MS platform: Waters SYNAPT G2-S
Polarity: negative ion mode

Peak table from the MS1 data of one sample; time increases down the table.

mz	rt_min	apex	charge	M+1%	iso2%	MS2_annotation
267.135	3.29	5.2e3	1	18	-
201.113	3.29	4.4e3	-	-	-
209.045	3.29	4.2e3	-	-	-
309.133	3.29	4.0e3	-	-	-
233.044	3.29	3.2e3	-	-	-
263.054	3.29	3.2e3	-	-	-
271.155	3.29	2.7e3	-	-	-
177.056	3.29	2.2e3	-	-	-
217.049	3.29	2.2e3	-	-	-
363.166	3.37	4.3e4	-	-	-
236.093	3.37	2.5e4	-	-	-
259.028	3.37	8.7e3	-	-	-
343.140	3.37	6.0e3	1	16	-
285.134	3.37	3.9e3	1	13	-
275.023	3.37	2.7e3	-	-	-
229.108	3.37	2.3e3	-	-	-
185.118	3.37	2.0e3	-	-	-
459.150	3.42	1.5e4	-	-	-
481.132	3.42	5.6e3	-	-	-
383.133	3.42	5.5e3	1	27	-
449.203	3.42	3.4e3	-	-	-
445.189	3.42	2.4e3	1	25	-
303.108	3.42	2.2e3	-	-	-
453.176	3.42	2.1e3	-	-	-
215.002	3.48	2.0e4	-	-	-
361.150	3.48	1.3e4	1	18	-
273.044	3.48	8.4e3	-	-	-
329.070	3.48	8.0e3	-	-	-
135.045	3.48	5.8e3	-	-	-
477.176	3.48	5.4e3	-	-	-
347.170	3.48	2.4e3	-	-	-
366.064	3.48	2.1e3	-	-	-
197.082	3.56	4.8e4	-	-	-
219.064	3.56	2.5e4	-	-	-
153.092	3.56	1.4e4	-	-	-
345.155	3.56	1.2e4	-	-	-
113.024	3.56	1.1e4	-	-	-
146.061	3.56	8.3e3	-	-	-
248.095	3.56	7.4e3	-	-	-
131.038	3.56	4.6e3	-	-	-
269.139	3.56	3.4e3	-	-	-
248.989	3.56	3.3e3	-	-	-
185.082	3.56	2.7e3	-	-	-
141.092	3.56	2.1e3	-	-	-
269.150	3.62	7.4e3	-	-	-
245.139	3.62	4.3e3	-	-	-
199.098	3.62	2.8e3	-	-	-
387.201	3.62	2.6e3	-	-	-
257.150	3.70	2.4e4	-	-	-
313.092	3.70	2.0e4	-	-	-
243.123	3.70	1.7e4	1	13	-
273.007	3.70	8.9e3	-	-	-
335.074	3.70	8.5e3	-	-	-
265.105	3.70	7.1e3	-	-	-
207.064	3.70	4.2e3	-	-	-
203.071	3.70	2.9e3	-	-	-
193.050	3.76	5.1e3	-	-	-
385.168	3.84	5.3e4	1	21	7
459.149	3.84	4.4e4	1	21	-
481.132	3.84	1.6e4	1	17	-
325.093	3.84	1.6e4	-	-	-
335.134	3.84	6.2e3	-	-	-
283.118	3.84	5.1e3	-	-	-
393.079	3.84	4.5e3	-	-	-
473.129	3.84	2.8e3	-	-	-
346.158	3.84	2.8e3	-	-	-
549.119	3.84	2.7e3	-	-	-
313.165	3.84	2.0e3	-	-	-
199.007	3.90	8.8e4	-	-	-
229.017	3.90	1.6e4	-	-	-
289.165	3.90	9.4e3	-	-	-
449.201	3.90	5.3e3	-	-	-
245.139	3.90	4.7e3	-	-	-
453.138	3.90	4.4e3	1	30	-
311.148	3.90	3.5e3	-	-	-
149.061	3.90	2.6e3	-	-	-
479.117	3.90	2.2e3	-	-	-
204.067	3.95	1.1e5	-	-	-	C11H10NO3-
425.144	3.95	2.2e4	-	-	-
273.044	3.95	8.1e3	-	-	-
363.165	3.95	7.3e3	-	-	-
359.134	3.95	3.9e3	-	-	-
457.134	3.95	3.4e3	1	34	-
241.107	3.95	3.0e3	-	-	-
201.023	3.95	2.9e3	-	-	-
217.018	4.03	6.7e4	1	9	4	C8H9O5S-
137.061	4.03	6.4e3	-	-	-
387.075	4.03	2.9e3	-	-	-
287.150	4.09	7.4e3	1	18	-	C14H23O6-
341.033	4.09	4.1e3	-	-	-
383.171	4.09	3.4e3	-	-	-
309.132	4.09	3.0e3	-	-	-
437.108	4.17	2.6e3	-	-	-
451.122	4.17	2.5e3	-	-	-
355.138	4.17	2.3e3	-	-	-
187.097	4.23	9.5e4	-	-	-
209.079	4.23	4.4e4	-	-	-	C9H14NaO4-
355.049	4.23	1.2e4	-	-	-
525.232	4.23	1.0e4	-	-	-
447.186	4.23	4.9e3	-	-	-
277.067	4.23	4.8e3	-	-	-
425.217	4.23	3.3e3	-	-	-
315.144	4.23	2.1e3	-	-	-
341.123	4.31	3.7e4	-	-	-
485.164	4.31	3.2e4	-	-	-
396.111	4.31	1.7e4	1	24	-
427.196	4.31	1.1e4	-	-	-
507.146	4.31	7.7e3	-	-	-
433.206	4.31	4.3e3	-	-	-
409.111	4.31	3.4e3	-	-	-
443.154	4.31	2.4e3	-	-	-
527.247	4.37	7.4e4	-	-	-
497.236	4.37	2.8e4	-	-	-
373.149	4.37	7.5e3	-	-	-
481.242	4.37	5.6e3	-	-	-
263.090	4.37	2.0e3	1	17	-
243.123	4.42	4.4e3	-	-	-
364.048	4.42	3.9e3	-	-	-
219.063	4.42	3.3e3	-	-	-
153.092	4.42	3.0e3	-	-	-
339.017	4.42	2.3e3	-	-	-
269.150	4.50	3.9e5	-	-	-	C13H21N2O4-
495.221	4.50	2.2e5	1	23	-
337.137	4.50	2.1e4	1	13	-
361.149	4.50	1.0e4	1	17	-
251.139	4.50	8.2e3	-	-	-
145.062	4.50	7.1e3	-	-	-
271.155	4.50	5.9e3	-	-	-
375.164	4.50	2.2e3	1	21	-
345.154	4.56	3.2e5	1	15	-
405.175	4.56	8.8e4	1	19	-
413.141	4.56	2.4e4	1	17	-
137.024	4.56	1.4e4	-	-	-
427.157	4.56	1.4e4	-	-	-
507.146	4.56	7.1e3	-	-	-
368.079	4.56	4.3e3	-	-	-
481.128	4.56	2.9e3	-	-	-
389.144	4.56	2.6e3	-	-	-
351.216	4.56	2.3e3	-	-	-
245.139	4.64	1.2e5	-	-	-	C12H21O5-
267.121	4.64	3.4e4	1	11	-	C12H20NaO5-
227.128	4.64	1.5e4	-	-	-
327.108	4.64	1.0e4	-	-	-
231.033	4.64	8.2e3	-	-	-
385.185	4.64	4.5e3	-	-	-
385.168	4.64	3.0e3	-	-	-
443.173	4.64	2.3e3	-	-	-
445.207	4.64	2.2e3	-	-	-
385.113	4.70	6.1e4	1	18	-
201.022	4.70	2.6e4	-	-	-	C8H9O4S-
453.100	4.70	2.5e4	-	-	-
383.152	4.70	1.7e4	-	-	-
209.081	4.70	1.1e4	-	-	-
217.017	4.70	9.1e3	-	-	-
113.024	4.70	6.9e3	1	4	-
193.035	4.70	4.6e3	-	-	-
273.170	4.70	4.5e3	-	-	-
251.092	4.70	3.8e3	-	-	-
273.042	4.70	3.2e3	-	-	-
269.139	4.70	2.9e3	-	-	-
185.118	4.70	2.7e3	-	-	-
319.190	4.78	4.2e4	1	19	-
399.183	4.78	8.2e3	-	-	-
363.165	4.78	2.9e3	-	-	-
349.200	4.78	2.8e3	-	-	-
201.113	4.78	2.0e3	-	-	-
389.090	4.84	9.9e4	1	17	-
345.154	4.84	8.7e4	1	14	-
411.072	4.84	1.6e4	-	-	-
429.194	4.84	1.4e4	-	-	-
413.141	4.84	1.1e4	-	-	-
199.097	4.84	1.1e4	-	-	-
509.237	4.84	9.6e3	-	-	-
221.079	4.84	4.9e3	-	-	-
383.170	4.84	2.8e3	-	-	-
329.069	4.90	7.4e3	-	-	-
338.069	4.98	1.4e4	-	-	-
387.165	5.03	2.1e4	1	21	-
398.126	5.03	1.7e4	1	22	-
421.112	5.03	1.1e4	-	-	-
385.185	5.03	8.2e3	-	-	-
455.152	5.03	6.6e3	1	19	-
185.118	5.03	6.5e3	-	-	-	C10H17O3-
513.231	5.03	5.7e3	1	24	-
543.278	5.03	3.6e3	-	-	-
243.123	5.11	6.2e4	1	12	-	C12H19O5-
265.105	5.11	3.0e4	1	12	-
229.017	5.11	1.2e4	1	9	-
425.180	5.11	1.0e4	-	-	-
333.092	5.11	4.0e3	-	-	-
433.206	5.11	3.1e3	1	30	-
149.061	5.11	2.1e3	-	-	-
322.092	5.17	8.8e4	-	-	-
245.048	5.17	2.3e4	-	-	-
273.170	5.17	1.7e4	1	16	-
361.149	5.17	6.0e3	1	24	-
341.158	5.17	3.1e3	-	-	-
396.112	5.25	3.8e3	-	-	-
471.224	5.25	2.1e3	-	-	-
413.163	5.31	1.5e4	-	-	-
509.237	5.36	1.0e4	1	30	-
437.108	5.36	8.4e3	-	-	-
174.956	5.36	4.3e3	-	-	-
459.090	5.36	2.9e3	-	-	-
497.164	5.36	2.3e3	-	-	-
239.903	5.36	2.0e3	-	-	-
405.176	5.44	4.3e3	-	-	-
112.986	5.44	2.7e3	-	-	-
199.097	5.50	1.5e4	1	13	-
221.080	5.50	1.1e4	1	10	-
185.118	5.50	7.1e3	-	-	-
355.103	5.50	5.2e3	-	-	-
203.129	5.50	3.5e3	-	-	-
253.106	5.50	2.3e3	-	-	-
439.160	5.58	1.5e5	-	-	-	C21H27O10-
461.142	5.58	4.0e4	-	-	-
451.123	5.58	5.1e3	-	-	-
445.188	5.58	3.6e3	-	-	-
449.202	5.64	1.5e4	1	23	-
339.108	5.64	1.4e4	-	-	-
239.002	5.64	6.1e3	-	-	-	C10H7O5S-
407.192	5.64	4.2e3	-	-	-
471.183	5.64	3.7e3	-	-	-
407.095	5.64	3.0e3	-	-	-
145.931	5.64	2.5e3	-	-	-
243.033	5.72	2.5e4	-	-	-
413.163	5.72	8.0e3	-	-	-
435.223	5.72	5.0e3	-	-	-
377.181	5.72	3.0e3	-	-	-
437.144	5.72	2.8e3	-	-	-
201.113	5.72	2.8e3	-	-	-
347.170	5.78	1.5e4	-	-	-
400.142	5.78	1.0e4	1	37	12
229.017	5.78	4.3e3	-	-	-
383.169	5.78	3.5e3	-	-	-
415.158	5.78	3.0e3	-	-	-
411.201	5.78	2.7e3	-	-	-
427.160	5.83	5.5e3	-	-	-
385.149	5.83	4.6e3	-	-	-
243.124	5.91	2.2e4	-	-	-
387.165	5.91	1.4e4	-	-	-
287.149	5.91	1.1e4	1	14	-
265.106	5.91	8.4e3	-	-	-
396.112	5.91	8.3e3	-	-	-
397.185	5.91	5.4e3	-	-	-
409.148	5.91	3.3e3	-	-	-
309.132	5.91	3.1e3	-	-	-
355.048	5.91	2.6e3	-	-	-
495.222	5.97	7.6e5	-	-	-
541.264	5.97	2.4e5	1	27	-
245.139	5.97	1.0e4	-	-	-
537.232	5.97	3.9e3	-	-	-
345.155	5.97	3.8e3	-	-	-
369.064	5.97	3.2e3	-	-	-
185.118	5.97	3.2e3	-	-	-
449.202	5.97	3.1e3	-	-	-
447.222	5.97	2.3e3	-	-	-
519.150	5.97	2.0e3	-	-	-
445.207	6.05	2.6e4	-	-	-
361.150	6.05	1.3e4	-	-	-
271.155	6.05	1.0e4	-	-	-
229.144	6.05	3.1e3	-	-	-
429.137	6.05	2.9e3	-	-	-
465.176	6.05	2.0e3	-	-	-
411.202	6.11	1.9e5	-	-	-
431.227	6.11	7.2e4	1	22	-
383.152	6.11	4.9e4	-	-	-
503.191	6.11	3.8e4	1	27	10
439.160	6.11	1.8e4	-	-	-
308.150	6.11	1.8e4	-	-	-
479.189	6.11	1.6e4	-	-	-
453.175	6.11	6.7e3	-	-	-
403.160	6.11	6.6e3	-	-	-
499.216	6.11	5.1e3	-	-	-
448.160	6.11	3.9e3	-	-	-
425.142	6.11	3.8e3	-	-	-
243.033	6.11	3.5e3	-	-	-
330.132	6.11	2.6e3	-	-	-
445.171	6.11	2.6e3	-	-	-
479.152	6.11	2.6e3	-	-	-
461.143	6.11	2.1e3	-	-	-
539.248	6.19	7.5e5	1	26	-
201.113	6.19	5.3e4	-	-	-
431.191	6.19	3.0e4	1	19	-
354.101	6.19	2.9e4	-	-	-
239.092	6.19	2.2e4	-	-	-
607.235	6.19	2.2e4	-	-	-
223.095	6.19	1.3e4	-	-	-
497.237	6.19	1.2e4	-	-	-
246.075	6.19	1.0e4	2	24	-
577.225	6.19	8.9e3	1	25	-
183.102	6.19	5.9e3	-	-	-
387.201	6.19	5.6e3	-	-	-
319.121	6.19	2.5e3	-	-	-
455.153	6.19	2.1e3	-	-	-
462.176	6.25	1.1e5	1	23	-
425.180	6.25	3.8e4	-	-	-
267.123	6.25	1.2e4	-	-	-
451.123	6.25	6.7e3	-	-	-
527.284	6.25	6.3e3	-	-	-
548.307	6.25	5.6e3	-	-	-
475.217	6.25	4.9e3	-	-	-
410.127	6.25	4.3e3	-	-	-
213.150	6.25	3.3e3	-	-	-
503.248	6.25	2.9e3	-	-	-
583.311	6.31	7.8e5	1	28	-
541.262	6.31	2.4e5	1	26	-
433.207	6.31	1.3e5	1	19	-
213.113	6.31	3.5e4	-	-	-
525.269	6.31	3.4e4	1	30	-
483.256	6.31	2.0e4	-	-	-
175.025	6.31	1.7e4	1	7	-
113.024	6.31	1.5e4	-	-	-
273.170	6.31	1.3e4	1	17	-
455.189	6.31	1.3e4	1	27	-
445.190	6.31	9.3e3	-	-	-
327.144	6.31	6.4e3	-	-	-
235.095	6.31	6.3e3	-	-	-
412.142	6.31	4.0e3	-	-	-
429.194	6.31	3.8e3	-	-	-
517.133	6.31	3.7e3	-	-	-
593.255	6.31	2.3e3	-	-	-
352.086	6.39	9.3e5	-	-	-	C16H18NO6S-
511.253	6.39	1.5e5	1	25	-	C26H39O10-
335.222	6.39	2.4e4	-	-	-
507.221	6.39	1.7e4	1	27	-
351.217	6.39	9.5e3	-	-	-
413.180	6.39	8.2e3	-	-	-
257.139	6.39	5.5e3	-	-	-
341.123	6.39	4.3e3	-	-	-
525.233	6.39	3.4e3	-	-	-
331.190	6.39	3.2e3	-	-	-
427.160	6.39	3.1e3	-	-	-
299.149	6.39	2.6e3	-	-	-
307.154	6.39	2.1e3	-	-	-
481.243	6.45	1.4e5	1	25	-
477.233	6.45	1.9e4	1	22	-
271.121	6.45	9.5e3	-	-	-
295.165	6.45	6.3e3	-	-	-
421.259	6.45	4.2e3	-	-	-
419.209	6.45	3.8e3	-	-	-
167.108	6.45	3.8e3	-	-	-
295.154	6.45	3.3e3	-	-	-
301.165	6.45	2.9e3	-	-	-
311.150	6.45	2.8e3	-	-	-
575.209	6.45	2.0e3	-	-	-
319.191	6.54	6.1e4	-	-	-
385.168	6.54	2.5e4	1	21	-
429.176	6.54	1.9e4	-	-	-
269.139	6.54	1.4e4	1	14	-
629.352	6.54	7.8e3	1	37	-
523.217	6.54	4.4e3	-	-	-
333.206	6.54	4.0e3	-	-	-
451.159	6.54	3.9e3	-	-	-
291.122	6.54	3.3e3	-	-	-
417.177	6.54	3.2e3	-	-	-
477.211	6.54	3.0e3	-	-	-
327.217	6.54	2.7e3	-	-	-
255.159	6.54	2.6e3	-	-	-
347.185	6.54	2.3e3	-	-	-
485.237	6.54	2.2e3	-	-	-
464.301	6.59	6.4e5	1	25	-	C26H42NO6-
411.202	6.59	2.0e5	1	19	-
479.228	6.59	4.9e4	-	-	-
389.181	6.59	3.2e4	1	19	-
329.160	6.59	2.5e4	1	16	-
523.253	6.59	1.9e4	1	38	-
509.237	6.59	1.9e4	1	28	-
509.274	6.59	1.6e4	-	-	-
479.189	6.59	1.2e4	-	-	-
505.264	6.59	7.6e3	1	29	-
627.339	6.59	7.2e3	-	-	-
387.238	6.59	7.0e3	-	-	-
527.212	6.59	7.0e3	-	-	-
640.333	6.59	5.8e3	-	-	-
313.166	6.59	5.5e3	-	-	-
481.169	6.59	3.8e3	-	-	-
368.115	6.59	3.7e3	-	-	-
299.186	6.59	3.7e3	1	19	-
403.196	6.59	3.5e3	-	-	-
237.112	6.59	2.1e3	-	-	-
581.294	6.68	8.9e4	-	-	-
643.367	6.68	1.1e4	1	34	-
487.253	6.68	9.3e3	1	31	-
529.263	6.68	9.1e3	-	-	-
315.180	6.68	8.1e3	-	-	-
201.113	6.68	6.7e3	-	-	-
364.085	6.68	4.6e3	-	-	-
367.211	6.68	4.5e3	-	-	-
488.191	6.68	4.2e3	-	-	-
483.185	6.68	3.7e3	-	-	-
297.170	6.68	3.6e3	-	-	-
343.212	6.68	3.3e3	-	-	-
557.295	6.68	2.9e3	-	-	-
215.128	6.68	2.9e3	-	-	-
745.362	6.74	1.4e5	-	-	-	C36H57O16-
526.246	6.74	8.0e4	1	30	-
605.292	6.74	3.9e4	-	-	-
427.196	6.74	2.7e4	1	20	-
462.284	6.74	2.1e4	1	31	-
